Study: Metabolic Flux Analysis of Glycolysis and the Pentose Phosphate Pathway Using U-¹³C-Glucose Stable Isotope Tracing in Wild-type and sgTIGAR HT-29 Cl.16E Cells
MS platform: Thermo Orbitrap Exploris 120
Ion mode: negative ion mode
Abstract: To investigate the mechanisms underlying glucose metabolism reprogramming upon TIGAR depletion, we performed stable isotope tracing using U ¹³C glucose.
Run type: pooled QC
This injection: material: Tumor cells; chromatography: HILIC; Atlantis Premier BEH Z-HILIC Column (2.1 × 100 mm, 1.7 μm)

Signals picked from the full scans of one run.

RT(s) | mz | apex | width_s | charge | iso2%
445 | 159.8939 | 4.5e4 | 20 | - | -
446 | 240.8708 | 1.5e5 | 19 | - | -
446 | 156.8949 | 4.6e4 | 16 | - | -
446 | 161.8941 | 2.9e4 | 20 | - | -
446 | 234.8722 | 9.6e4 | 17 | - | -
446 | 242.8730 | 6.2e4 | 20 | - | -
446 | 160.8927 | 5.2e4 | 18 | - | -
446 | 164.8955 | 3.0e4 | 19 | - | -
447 | 238.8701 | 1.2e5 | 18 | - | -
448 | 239.8713 | 6.5e4 | 17 | - | -
448 | 172.0629 | 2.6e4 | 117 | - | -
450 | 304.9791 | 2.0e4 | 105 | - | -
451 | 309.1044 | 2.7e4 | 15 | - | -
452 | 185.0907 | 6.2e4 | 14 | 1 | -
452 | 209.0456 | 3.5e4 | 102 | - | -
452 | 313.1857 | 1.6e5 | 10 | 1 | -
452 | 369.0423 | 2.8e4 | 15 | - | -
452 | 181.0594 | 2.4e4 | 13 | - | -
453 | 298.1296 | 4.3e4 | 53 | 1 | -
454 | 251.9706 | 7.6e4 | 28 | - | -
454 | 265.0570 | 4.2e4 | 12 | - | -
454 | 267.0938 | 3.5e4 | 14 | 1 | -
454 | 299.1700 | 3.0e4 | 12 | 1 | -
454 | 203.0568 | 9.5e4 | 16 | 1 | 33
454 | 391.1074 | 4.7e4 | 14 | - | -
455 | 287.1099 | 2.9e4 | 15 | - | -
456 | 392.9033 | 4.3e4 | 27 | 1 | -
456 | 216.0602 | 3.1e4 | 21 | - | -
457 | 281.4802 | 4.1e4 | 27 | 2 | -
457 | 252.4681 | 5.3e4 | 24 | - | -
457 | 213.0857 | 3.4e4 | 24 | - | -
460 | 260.4749 | 2.7e4 | 26 | - | -
479 | 345.0155 | 5.7e4 | 72 | - | -
492 | 280.9781 | 2.6e4 | 67 | - | -
498 | 263.0125 | 7.8e4 | 72 | - | -
498 | 225.9945 | 6.4e4 | 77 | - | -
499 | 344.9581 | 3.2e4 | 77 | - | -
505 | 198.9755 | 2.8e4 | 79 | - | -
506 | 328.9843 | 1.4e5 | 87 | - | -
510 | 368.9767 | 6.7e4 | 75 | - | -
511 | 262.9551 | 4.5e4 | 114 | - | -
520 | 286.9737 | 1.1e5 | 92 | 1 | -
520 | 386.9428 | 3.8e4 | 70 | 1 | -
521 | 368.9191 | 2.1e4 | 80 | - | -
525 | 304.9398 | 4.6e4 | 87 | - | -
525 | 392.9763 | 2.6e4 | 142 | - | -
526 | 352.9454 | 4.9e4 | 72 | - | -
527 | 204.9706 | 1.4e5 | 83 | - | -
529 | 392.9379 | 2.2e4 | 58 | - | -
529 | 222.9368 | 5.9e4 | 76 | - | -
530 | 331.9588 | 9.6e4 | 82 | 1 | -
530 | 286.9164 | 2.2e4 | 65 | - | -
535 | 262.9292 | 3.4e4 | 61 | - | -
537 | 289.9482 | 9.8e4 | 61 | - | -
537 | 249.9557 | 6.9e4 | 71 | - | -
538 | 224.9339 | 2.2e4 | 74 | - | -
539 | 347.9326 | 2.8e4 | 81 | - | -
539 | 355.9199 | 3.0e4 | 47 | - | -
541 | 188.9393 | 3.1e4 | 52 | - | -
541 | 371.9512 | 2.0e4 | 65 | - | -
542 | 212.0751 | 1.3e5 | 104 | - | -
542 | 310.9349 | 2.6e4 | 56 | - | -
543 | 270.9424 | 5.3e4 | 58 | - | -
543 | 180.9262 | 2.8e4 | 53 | - | -
545 | 207.9451 | 2.5e4 | 53 | - | -
545 | 234.9820 | 2.0e4 | 85 | - | -
546 | 248.9733 | 9.7e4 | 58 | - | -
546 | 334.9332 | 4.5e4 | 49 | - | -
547 | 250.1449 | 6.6e4 | 70 | - | -
547 | 233.1547 | 4.4e4 | 109 | 1 | -
547 | 257.2394 | 2.4e4 | 48 | - | -
548 | 309.9112 | 2.0e4 | 54 | - | -
551 | 201.9061 | 2.7e4 | 42 | - | -
551 | 281.2486 | 1.8e5 | 74 | - | -
551 | 270.1347 | 1.0e5 | 84 | - | -
551 | 193.0870 | 2.2e4 | 103 | - | -
552 | 265.1479 | 8.6e4 | 53 | - | -
552 | 339.1998 | 5.3e4 | 48 | 1 | -
552 | 213.1496 | 2.3e4 | 54 | - | -
552 | 225.9112 | 2.9e4 | 46 | - | -
553 | 292.9232 | 3.7e4 | 42 | - | -
553 | 317.1394 | 2.2e4 | 67 | - | -
554 | 199.1703 | 6.1e4 | 57 | - | -
554 | 282.2520 | 3.8e4 | 66 | - | -
554 | 236.1054 | 3.7e4 | 61 | - | -
554 | 213.1860 | 3.0e4 | 53 | - | -
554 | 219.1755 | 2.4e4 | 79 | - | -
554 | 297.1533 | 2.1e4 | 42 | - | -
556 | 311.1686 | 5.9e4 | 47 | - | -
557 | 283.8696 | 2.4e4 | 39 | - | -
557 | 307.9143 | 5.9e4 | 57 | - | -
557 | 254.1480 | 2.0e4 | 49 | - | -
557 | 185.1547 | 2.0e4 | 54 | - | -
558 | 197.1547 | 8.5e4 | 127 | - | -
558 | 210.1580 | 3.1e4 | 45 | - | -
558 | 265.9038 | 3.7e4 | 44 | - | -
559 | 253.1446 | 1.1e5 | 67 | - | -
559 | 284.2676 | 1.1e5 | 56 | - | -
559 | 225.0252 | 9.5e4 | 56 | - | -
559 | 254.1398 | 5.4e4 | 55 | - | -
